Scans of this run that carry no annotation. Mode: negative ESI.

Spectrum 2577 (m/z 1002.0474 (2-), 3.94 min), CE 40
#1 [54.0300, 310]
#2 [56.3882, 302]
#3 [59.0139, 3779]
#4 [69.1182, 329]
#5 [141.0171, 9999]
#6 [142.0207, 321]
#7 [201.0724, 1609]
#8 [202.0788, 5087]
#9 [203.0872, 4594]
#10 [223.0207, 1044]
#11 [305.0221, 1756]
#12 [322.3497, 323]
#13 [387.0277, 1482]
#14 [469.0290, 1097]
#15 [551.0388, 628]
#16 [633.0287, 348]
#17 [931.9394, 338]
#18 [1192.7869, 347]

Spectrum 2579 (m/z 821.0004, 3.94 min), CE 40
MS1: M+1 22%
#1 [59.0137, 3503]
#2 [141.0167, 5663]
#3 [182.9886, 356]
#4 [201.0720, 666]
#5 [202.0788, 1919]
#6 [203.0867, 1629]
#7 [246.9808, 9999]
#8 [328.9839, 4582]
#9 [410.9864, 7118]
#10 [492.9887, 1715]
#11 [574.9937, 735]

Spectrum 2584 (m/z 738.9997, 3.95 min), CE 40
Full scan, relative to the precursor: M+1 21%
#1 [59.0139, 4538]
#2 [141.0171, 6147]
#3 [164.9789, 331]
#4 [182.9895, 380]
#5 [201.0710, 560]
#6 [202.0788, 2313]
#7 [203.0870, 1883]
#8 [246.9813, 9999]
#9 [328.9846, 5532]
#10 [410.9878, 6122]
#11 [492.9899, 1064]

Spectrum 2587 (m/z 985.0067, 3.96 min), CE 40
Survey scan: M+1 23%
#1 [59.0139, 3361]
#2 [141.0172, 6791]
#3 [164.9782, 371]
#4 [182.9889, 254]
#5 [201.0717, 575]
#6 [202.0788, 2054]
#7 [203.0873, 1866]
#8 [246.9816, 9999]
#9 [270.9425, 209]
#10 [328.9849, 5956]
#11 [329.0354, 251]
#12 [410.9880, 4470]
#13 [492.9912, 2673]
#14 [574.9952, 2859]
#15 [656.9999, 1348]

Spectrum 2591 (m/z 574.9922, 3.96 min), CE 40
#1 [59.0138, 7221]
#2 [125.0642, 403]
#3 [141.0170, 7372]
#4 [164.9782, 429]
#5 [171.2102, 347]
#6 [182.9909, 537]
#7 [187.8084, 389]
#8 [201.0714, 2683]
#9 [202.0788, 6249]
#10 [203.0871, 5986]
#11 [246.9810, 9657]
#12 [328.9848, 9999]
#13 [337.3514, 403]
#14 [410.9873, 1659]
#15 [479.9800, 323]

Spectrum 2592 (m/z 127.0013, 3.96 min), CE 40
#1 [59.0138, 9999]
#2 [127.0014, 567]

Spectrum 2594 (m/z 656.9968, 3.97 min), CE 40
#1 [59.0139, 4711]
#2 [141.0170, 6069]
#3 [164.9787, 297]
#4 [182.9890, 310]
#5 [201.0712, 997]
#6 [202.0788, 2492]
#7 [203.0868, 2519]
#8 [246.9813, 9999]
#9 [328.9846, 7641]
#10 [329.0359, 204]
#11 [410.9875, 4445]

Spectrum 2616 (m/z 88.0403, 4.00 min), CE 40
#1 [88.0404, 9999]

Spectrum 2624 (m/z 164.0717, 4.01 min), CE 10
#1 [50.9803, 1803]
#2 [128.0240, 2029]
#3 [147.0459, 3117]
#4 [164.0739, 9999]

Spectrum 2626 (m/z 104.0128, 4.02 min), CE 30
#1 [63.7807, 8739]
#2 [67.5200, 8598]
#3 [73.3372, 8119]
#4 [75.0089, 9999]

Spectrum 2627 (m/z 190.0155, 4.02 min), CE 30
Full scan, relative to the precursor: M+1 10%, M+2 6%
#1 [63.9626, 9999]
#2 [64.9627, 2232]
#3 [72.9933, 3554]
#4 [108.0127, 9110]
#5 [109.0159, 3879]

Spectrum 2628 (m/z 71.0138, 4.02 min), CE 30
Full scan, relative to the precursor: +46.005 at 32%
#1 [57.4106, 1248]
#2 [71.0140, 9999]

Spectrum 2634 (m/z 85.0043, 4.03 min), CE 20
#1 [54.6549, 9999]

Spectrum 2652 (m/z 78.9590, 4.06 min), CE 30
#1 [78.9189, 9999]
#2 [78.9593, 1503]
#3 [79.0176, 5566]

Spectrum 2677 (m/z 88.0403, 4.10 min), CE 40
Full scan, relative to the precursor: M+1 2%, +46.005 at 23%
#1 [88.0404, 9999]

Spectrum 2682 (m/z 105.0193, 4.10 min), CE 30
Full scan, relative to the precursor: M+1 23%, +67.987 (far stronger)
#1 [59.0142, 1608]
#2 [68.7855, 1159]
#3 [75.0091, 4592]
#4 [105.0195, 9999]

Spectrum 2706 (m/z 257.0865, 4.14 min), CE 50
#1 [74.0250, 1196]
#2 [201.0718, 3423]
#3 [202.0788, 9999]
#4 [203.0868, 8715]
#5 [214.9142, 1316]
#6 [238.9503, 2778]

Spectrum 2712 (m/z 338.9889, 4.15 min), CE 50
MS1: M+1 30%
#1 [60.9986, 453]
#2 [78.9592, 931]
#3 [96.9698, 956]
#4 [201.0711, 3698]
#5 [202.0788, 9999]
#6 [203.0871, 8783]

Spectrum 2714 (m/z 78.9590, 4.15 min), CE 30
#1 [53.3482, 2775]
#2 [78.9593, 9999]

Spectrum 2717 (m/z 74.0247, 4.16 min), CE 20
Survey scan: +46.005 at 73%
#1 [59.4561, 172]
#2 [74.0247, 9999]

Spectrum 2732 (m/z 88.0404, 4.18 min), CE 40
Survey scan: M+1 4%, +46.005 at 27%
#1 [88.0124, 102]
#2 [88.0404, 9999]

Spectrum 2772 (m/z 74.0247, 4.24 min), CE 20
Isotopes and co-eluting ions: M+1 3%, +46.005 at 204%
#1 [74.0248, 9999]

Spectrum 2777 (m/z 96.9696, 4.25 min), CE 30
#1 [52.9377, 3186]
#2 [78.9593, 9999]
#3 [96.9692, 4299]

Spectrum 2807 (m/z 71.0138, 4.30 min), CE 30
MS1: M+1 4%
#1 [63.0575, 310]
#2 [71.0139, 9999]

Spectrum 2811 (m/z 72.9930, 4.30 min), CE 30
#1 [53.2480, 593]
#2 [72.9931, 9999]

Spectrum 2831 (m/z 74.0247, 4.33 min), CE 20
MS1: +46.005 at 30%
#1 [74.0248, 9999]

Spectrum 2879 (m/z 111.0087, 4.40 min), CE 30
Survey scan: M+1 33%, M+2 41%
#1 [55.0191, 3421]
#2 [67.0189, 1560]
#3 [83.0138, 8485]
#4 [90.0961, 1198]
#5 [111.0090, 9999]

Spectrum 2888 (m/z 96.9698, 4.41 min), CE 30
#1 [78.9593, 9999]
#2 [96.9703, 5634]

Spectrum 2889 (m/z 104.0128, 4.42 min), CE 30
#1 [59.0142, 4585]
#2 [74.0247, 2602]
#3 [75.0044, 1908]
#4 [75.0086, 9999]

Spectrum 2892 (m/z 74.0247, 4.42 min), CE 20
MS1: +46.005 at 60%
#1 [74.0248, 9999]

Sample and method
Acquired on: Thermo Orbitrap Exploris 120
Sample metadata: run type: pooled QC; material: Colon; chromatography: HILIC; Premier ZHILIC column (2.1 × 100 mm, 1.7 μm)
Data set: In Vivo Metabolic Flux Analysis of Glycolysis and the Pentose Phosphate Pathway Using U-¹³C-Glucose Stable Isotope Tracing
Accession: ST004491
